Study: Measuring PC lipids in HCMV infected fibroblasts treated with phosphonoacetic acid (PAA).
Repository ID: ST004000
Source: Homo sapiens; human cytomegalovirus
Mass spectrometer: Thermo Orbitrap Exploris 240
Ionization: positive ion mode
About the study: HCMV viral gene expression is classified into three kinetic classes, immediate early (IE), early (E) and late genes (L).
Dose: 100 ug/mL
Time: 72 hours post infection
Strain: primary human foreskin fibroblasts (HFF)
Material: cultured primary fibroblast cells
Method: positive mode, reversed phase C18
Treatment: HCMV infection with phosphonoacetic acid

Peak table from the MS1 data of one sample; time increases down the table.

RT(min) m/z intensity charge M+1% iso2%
9.14 751.7009 1.2e5 - - -
9.14 492.8839 8.3e4 - - -
9.16 671.5582 2.0e5 1 51 -
9.16 681.7062 1.1e5 - - -
9.16 762.2178 6.1e4 - - -
9.17 828.6830 4.3e5 1 53 -
9.17 621.6293 8.5e4 - - -
9.17 1028.6515 8.5e4 - - -
9.17 562.4461 6.4e4 - - -
9.19 878.6991 3.7e5 - - -
9.19 684.6280 2.9e5 1 55 -
9.19 649.5919 1.6e5 - - -
9.19 283.2631 1.0e5 - - -
9.19 855.6661 8.1e4 - - -
9.19 515.8911 6.9e4 - - -
9.19 261.1309 6.8e4 - - -
9.21 1030.8049 2.0e5 1 47 -
9.21 1035.7596 1.3e5 - - -
9.21 665.5695 6.9e4 - - -
9.21 842.5903 6.7e4 - - -
9.22 844.6057 9.4e4 - - -
9.22 530.4203 6.8e4 - - -
9.24 852.6452 6.7e5 1 50 -
9.24 874.6236 2.7e5 1 52 -
9.24 879.7027 2.1e5 - - -
9.25 896.7098 7.1e5 - - -
9.25 944.7101 1.4e5 1 69 -
9.25 788.5446 1.1e5 1 53 -
9.25 236.1726 7.1e4 - - -
9.25 574.4470 7.1e4 - - -
9.25 785.5882 6.8e4 - - -
9.25 864.6253 6.6e4 - - -
9.25 324.2466 6.3e4 - - -
9.27 856.6788 8.3e5 1 63 20
9.27 920.7101 6.9e5 - - -
9.27 1057.8239 1.4e5 - - -
9.27 900.6409 1.3e5 - - -
9.27 754.5357 7.8e4 - - -
9.27 520.4357 7.3e4 - - -
9.27 847.6788 6.7e4 - - -
9.27 443.2195 6.5e4 - - -
9.29 688.6003 7.3e5 1 50 13
9.29 878.6611 2.5e5 1 61 -
9.29 614.6234 1.6e5 - - -
9.29 1061.7753 1.0e5 - - -
9.29 217.1071 7.9e4 - - -
9.29 877.6881 6.9e4 - - -
9.30 1062.9034 8.3e5 1 80 22
9.30 1322.2630 6.1e5 1 90 54
9.30 765.7439 3.5e5 1 43 -
9.30 808.6017 2.5e5 - - -
9.30 701.4098 6.5e4 - - -
9.30 208.1696 6.1e4 - - -
9.30 686.4393 6.1e4 - - -
9.32 897.7133 4.4e5 - - -
9.32 1056.8208 1.9e5 - - -
9.32 422.3265 8.0e4 - - -
9.32 577.4211 7.7e4 - - -
9.33 843.7312 7.3e5 1 63 21
9.33 763.7651 5.3e5 1 64 -
9.33 921.7136 4.0e5 - - -
9.33 946.7250 1.8e5 - - -
9.33 865.7133 1.5e5 - - -
9.33 205.0859 8.3e4 - - -
9.33 942.6922 7.4e4 - - -
9.33 517.4465 6.8e4 - - -
9.33 560.8713 6.2e4 - - -
9.35 749.7497 3.7e5 1 60 -
9.35 822.6734 3.3e5 1 61 -
9.35 735.7340 3.3e5 1 71 -
9.35 720.6981 2.5e5 - - -
9.35 854.6983 2.1e5 - - -
9.35 692.6186 1.6e5 - - -
9.35 670.5977 1.6e5 - - -
9.35 1088.9203 1.3e5 - - -
9.35 431.2376 1.2e5 - - -
9.35 248.0255 1.1e5 - - -
9.35 762.2178 7.6e4 - - -
9.35 882.6923 6.4e4 - - -
9.37 712.6450 9.4e4 - - -
9.37 859.6965 8.7e4 - - -
9.37 444.4044 8.1e4 - - -
9.37 605.5478 7.4e4 - - -
9.38 341.3049 1.8e5 - - -
9.38 740.6762 6.9e4 - - -
9.40 698.6657 8.3e5 1 43 9
9.40 712.6813 6.6e5 1 40 -
9.40 663.5326 3.2e5 1 34 -
9.40 1037.8359 2.7e5 1 54 -
9.40 669.6164 1.8e5 - - -
9.40 880.6767 1.1e5 - - -
9.40 213.2042 1.0e5 - - -
9.40 718.5375 8.8e4 - - -
9.40 369.3516 7.9e4 - - -
9.40 972.7426 7.6e4 - - -
9.40 788.5445 6.7e4 - - -
9.40 562.4468 6.6e4 - - -
9.40 824.6802 6.6e4 - - -
9.43 866.6622 7.2e4 - - -
9.45 634.6495 8.7e5 1 39 -
9.45 884.7101 2.6e5 1 46 -
9.45 735.7697 2.2e5 1 64 -
9.45 668.6187 1.8e5 - - -
9.45 721.7542 1.8e5 - - -
9.45 497.3813 9.1e4 - - -
9.45 696.6868 8.8e4 - - -
9.45 531.4622 8.7e4 - - -
9.45 754.7838 8.6e4 - - -
9.45 262.1519 6.5e4 - - -
9.46 652.6586 8.5e5 1 34 -
9.46 947.7294 1.3e5 - - -
9.46 904.7150 7.9e4 - - -
9.46 236.1725 7.2e4 - - -
9.46 673.5740 6.2e4 - - -
9.48 367.3360 1.9e5 - - -
9.48 739.7644 1.0e5 - - -
9.48 805.6869 8.9e4 - - -
9.48 752.7135 7.6e4 - - -
9.48 727.6796 7.3e4 - - -
9.48 626.2820 7.0e4 - - -
9.49 660.6648 2.2e5 1 49 -
9.49 678.6758 1.8e5 - - -
9.49 689.5842 1.2e5 - - -
9.49 761.7860 1.1e5 - - -
9.49 720.5540 8.8e4 - - -
9.49 665.5691 7.4e4 - - -
9.49 313.1434 6.5e4 - - -
9.51 765.7800 2.0e5 1 63 -
9.51 362.9263 1.5e5 - - -
9.51 684.6290 1.2e5 1 69 -
9.51 467.3821 7.0e4 - - -
9.51 815.6708 6.4e4 - - -
9.53 664.6599 6.0e5 1 43 12
9.53 646.6497 2.4e5 1 48 -
9.53 385.3469 1.4e5 - - -
9.53 686.6415 1.3e5 - - -
9.53 546.4517 8.7e4 - - -
9.53 515.8910 7.3e4 - - -
9.53 768.5872 6.5e4 - - -
9.54 694.6345 1.3e5 - - -
9.54 855.7025 1.1e5 - - -
9.54 835.6658 7.7e4 - - -
9.54 240.2322 7.5e4 - - -
9.54 778.7288 6.6e4 - - -
9.54 318.2443 6.5e4 - - -
9.54 394.3467 6.3e4 - - -
9.56 492.8838 9.1e4 - - -
9.56 840.6843 8.9e4 - - -
9.56 910.7248 6.3e4 - - -
9.56 210.1853 6.3e4 - - -
9.57 804.6835 1.3e5 - - -
9.57 862.6469 8.6e4 - - -
9.57 1063.7916 8.4e4 - - -
9.57 838.8383 6.6e4 - - -
9.59 830.6992 3.9e5 1 73 -
9.59 856.7146 2.6e5 - - -
9.59 846.6950 1.5e5 1 64 -
9.59 806.6203 1.3e5 1 55 -
9.59 1058.8368 1.1e5 - - -
9.59 907.2599 8.6e4 - - -
9.62 647.4585 3.6e5 1 50 -
9.62 880.7147 2.0e5 1 58 -
9.62 792.6054 1.2e5 1 52 -
9.64 832.7058 9.2e4 - - -
9.66 880.6767 1.8e5 1 62 -
9.67 858.6942 4.4e5 1 59 18
9.69 1056.6835 1.1e5 1 64 -
9.69 251.1642 8.4e4 - - -
9.70 244.2271 6.9e4 - - -
9.70 467.4933 6.1e4 - - -
9.72 922.7253 5.1e5 1 66 -
9.72 857.7184 1.2e5 - - -
9.72 612.1822 7.9e4 - - -
9.72 800.6885 7.7e4 - - -
9.72 236.1727 6.7e4 - - -
9.74 751.7644 1.8e5 - - -
9.74 570.4574 9.4e4 - - -
9.74 624.8468 7.5e4 - - -
9.74 864.6268 7.0e4 - - -
9.75 660.6652 4.8e5 1 56 -
9.75 779.7965 4.4e5 1 74 -
9.75 700.6574 3.1e5 1 57 29
9.75 765.7803 2.8e5 1 40 -
9.75 737.7493 2.3e5 - - -
9.75 550.4098 1.0e5 - - -
9.75 438.3789 9.0e4 - - -
9.75 1365.9627 8.6e4 - - -
9.77 722.7136 1.3e5 - - -
9.77 906.7307 9.0e4 - - -
9.78 879.7544 1.1e5 2 96 -
9.78 699.2559 8.3e4 - - -
9.78 536.1652 7.8e4 - - -
9.78 582.8618 7.4e4 - - -
9.80 948.7411 2.9e5 - - -
9.80 974.7566 9.9e4 - - -
9.83 660.6141 2.0e5 - - -
9.83 698.6288 1.3e5 - - -
9.83 887.7287 6.8e4 - - -
9.85 628.6021 8.8e4 - - -
9.85 591.4364 7.2e4 - - -
9.85 864.6260 6.9e4 - - -
9.86 1390.9753 2.7e5 1 100 53
9.86 949.7445 1.8e5 - - -
9.86 1373.9492 1.1e5 1 86 -
9.86 560.8711 7.2e4 - - -
9.88 924.7407 3.6e5 - - -
9.88 696.6497 2.1e5 1 63 -
9.88 1395.9292 1.8e5 1 91 46
9.88 886.7256 1.3e5 - - -
9.88 1417.9145 1.2e5 1 58 -
9.88 780.7435 1.1e5 - - -
9.88 1000.7735 7.7e4 - - -
9.90 820.5208 1.7e5 - - -
9.90 738.6971 1.4e5 - - -
9.90 967.8206 1.2e5 - - -
9.91 647.4585 7.9e5 1 49 13
9.91 804.5465 5.6e5 - - -
9.91 912.7410 1.4e5 - - -
9.91 662.6811 9.3e4 - - -
9.93 419.3156 8.5e4 - - -
9.93 356.9089 6.7e4 - - -
9.94 300.0722 7.4e4 - - -
9.94 324.2467 6.5e4 - - -
9.96 784.5836 6.5e4 - - -
9.96 600.4677 6.1e4 - - -
9.98 1416.9903 2.2e5 1 112 -
9.98 806.7591 1.5e5 - - -
9.98 1440.9913 1.1e5 1 81 -
9.98 423.3260 1.0e5 - - -
9.98 1399.9603 1.0e5 - - -
9.98 518.3837 9.2e4 - - -
9.98 318.2445 9.1e4 - - -
9.98 379.9163 8.7e4 - - -
9.98 1443.9296 8.2e4 1 79 95
9.98 510.0522 7.9e4 - - -
9.98 651.8663 7.1e4 - - -
9.98 213.2042 6.6e4 - - -
9.99 722.6659 2.8e5 1 46 -
9.99 1421.9463 1.7e5 1 67 -
9.99 727.6212 1.0e5 - - -
9.99 975.7603 7.4e4 - - -
9.99 687.2015 6.6e4 - - -
10.01 792.7438 8.4e4 - - -
10.02 916.2642 1.3e5 2 58 -
10.04 925.7444 2.4e5 - - -
10.04 875.7288 1.4e5 - - -
10.04 913.7452 8.9e4 - - -
10.06 515.8911 7.9e4 - - -
10.06 859.7339 7.4e4 - - -
10.07 220.1777 6.5e4 - - -
10.07 832.7144 6.4e4 - - -
10.09 1405.9933 1.1e5 - - -
10.09 467.4935 7.8e4 - - -
10.09 473.4394 6.6e4 - - -
10.11 950.7564 2.5e5 1 53 -
10.11 526.4310 1.1e5 - - -
10.11 611.1848 9.1e4 - - -
10.11 882.7297 7.9e4 - - -
10.11 575.1752 6.4e4 - - -
10.12 1443.0058 1.9e5 1 92 -
10.12 1375.9642 8.5e4 - - -
10.12 544.1372 8.1e4 - - -
10.12 884.7454 7.6e4 - - -
10.14 1392.9904 2.3e5 1 76 -
10.14 1397.9453 1.5e5 1 64 -
10.14 665.5690 1.0e5 - - -
10.14 1419.9317 8.6e4 - - -
10.14 744.7083 6.8e4 - - -
10.14 700.2523 6.7e4 - - -
10.15 858.7301 1.1e5 - - -
10.15 738.5494 8.9e4 - - -
10.15 394.3465 8.4e4 - - -
10.17 424.8968 9.1e4 - - -
10.19 311.2344 8.7e4 - - -
10.20 630.6182 3.3e5 1 45 -
10.20 207.1856 7.3e4 - - -
10.22 1445.9434 2.4e5 1 104 81
10.22 954.7732 1.1e5 - - -
10.22 1075.7121 6.6e4 - - -
10.22 520.4357 6.4e4 - - -
10.23 1423.9608 7.3e5 1 67 35
10.23 1401.9789 2.9e5 1 99 58
10.23 1467.9265 1.9e5 1 107 71
10.23 467.3827 8.1e4 - - -
10.23 908.2585 7.6e4 - - -
10.23 1439.9304 6.7e4 1 131 -
10.23 719.4359 6.2e4 - - -
10.25 952.7721 2.0e5 2 68 -
10.25 872.6491 7.8e4 - - -
10.25 1503.0994 6.3e4 - - -
10.28 582.8623 9.2e4 - - -
10.30 698.6657 1.1e5 - - -
10.30 546.4516 9.7e4 - - -
10.30 1407.0056 6.1e4 - - -
10.31 976.7725 1.3e5 1 62 -
10.31 804.6046 6.6e4 - - -
10.31 658.5097 6.3e4 - - -
10.33 1445.0207 6.4e5 1 84 -
10.33 1449.9757 3.3e5 1 101 -
10.33 724.6812 3.0e5 1 47 -
10.33 766.7286 1.9e5 1 49 -
10.33 805.5494 1.9e5 - - -
10.33 1469.0195 1.8e5 1 87 -
10.33 1427.9926 1.7e5 1 78 49
10.33 685.4355 1.3e5 - - -
10.33 1493.9399 1.2e5 1 67 -
10.33 753.5679 8.9e4 - - -
10.33 562.4461 8.1e4 - - -
10.33 862.6471 7.6e4 1 61 -
10.33 794.7595 6.9e4 - - -
10.33 476.9070 6.2e4 - - -
10.35 1471.9577 2.0e5 1 90 -
10.35 808.7751 1.6e5 - - -
10.35 729.6369 1.2e5 1 43 -
10.35 610.6245 9.5e4 - - -
10.38 1437.9782 1.0e5 - - -
10.38 570.4573 9.2e4 - - -
10.38 355.0699 7.0e4 - - -
10.38 205.0859 6.9e4 - - -
10.39 1433.0217 1.3e5 1 126 -
10.41 443.2193 7.9e4 - - -
10.43 750.6967 2.8e5 1 50 -
10.43 532.3993 1.5e5 - - -
10.43 834.7912 1.4e5 - - -
10.43 991.2819 1.4e5 - - -
10.43 1438.9806 1.2e5 1 58 -
10.43 1498.9754 1.0e5 - - -
10.43 1395.0070 1.0e5 1 93 -
10.43 940.7723 9.4e4 - - -
10.43 906.2596 8.4e4 - - -
10.43 211.1935 6.6e4 - - -
10.43 1495.0338 6.5e4 1 119 -
10.44 1471.0351 3.3e5 1 78 -
10.44 792.7444 1.4e5 - - -
10.44 755.6524 1.0e5 - - -
10.44 453.3667 9.3e4 - - -
10.44 834.5243 9.2e4 - - -
10.44 447.3464 9.0e4 - - -
10.44 989.7838 8.7e4 - - -
10.44 1274.4138 8.5e4 - - -
10.44 520.4356 8.4e4 - - -
10.44 238.1671 8.1e4 - - -
10.44 512.4152 6.9e4 - - -
10.44 640.6622 6.2e4 - - -
10.46 1403.9936 1.3e5 - - -
10.46 240.2322 9.4e4 - - -
10.47 787.6038 2.4e5 - - -
10.47 978.7875 1.4e5 - - -
10.47 784.5831 8.2e4 - - -
10.47 591.4363 7.4e4 - - -
10.47 625.2364 6.8e4 - - -
10.47 258.2701 6.8e4 - - -
10.47 556.4417 6.2e4 - - -
10.49 812.6548 1.9e5 1 46 -
10.49 1476.9935 1.4e5 - - -
10.49 498.2430 7.0e4 - - -
10.51 1421.0198 3.4e5 1 89 -
10.51 1425.9752 2.7e5 1 61 -
10.51 1448.9638 9.5e4 - - -
10.51 577.4206 9.2e4 - - -
10.51 496.4194 7.1e4 - - -
10.51 882.7312 7.0e4 - - -
10.51 884.7443 6.8e4 - - -
10.52 914.7565 9.0e4 - - -
10.52 1459.0373 8.5e4 - - -
10.52 712.4861 7.3e4 - - -
10.52 1463.9912 6.5e4 - - -
10.54 1404.9981 1.0e5 - - -
10.54 695.7220 6.1e4 - - -
10.55 1435.0307 9.7e4 - - -
10.55 206.1903 8.4e4 - - -
10.55 979.7914 8.0e4 - - -
10.55 626.2823 7.3e4 - - -
10.55 424.8968 6.9e4 - - -
10.55 575.5033 6.2e4 - - -
10.57 1451.9918 7.1e5 1 94 49
10.57 1473.9751 3.8e5 1 93 65
10.57 1495.9565 2.4e5 1 77 59
10.57 1497.0512 1.1e5 - - -
10.57 590.4776 1.0e5 - - -
10.57 318.2445 7.5e4 - - -
10.57 540.4465 6.6e4 - - -
10.57 533.4396 6.5e4 - - -
10.59 1430.0106 2.9e5 1 110 44
10.59 594.6009 7.0e4 - - -
10.59 1531.1339 6.9e4 - - -
10.59 614.4839 6.1e4 - - -
10.60 582.8620 8.2e4 - - -
10.60 530.4201 7.0e4 - - -
10.62 632.6338 1.4e5 - - -
10.64 928.7724 3.4e5 1 75 25
10.64 1027.2937 1.3e5 2 124 -
10.64 221.1172 9.1e4 - - -
10.65 907.2599 8.5e4 - - -
10.65 1004.8038 7.0e4 - - -
10.67 1473.0514 3.6e5 1 120 -
10.67 1478.0073 2.5e5 1 72 -
10.67 489.3130 1.3e5 - - -
10.67 1456.0216 1.2e5 1 107 -
10.67 394.3464 8.5e4 - - -
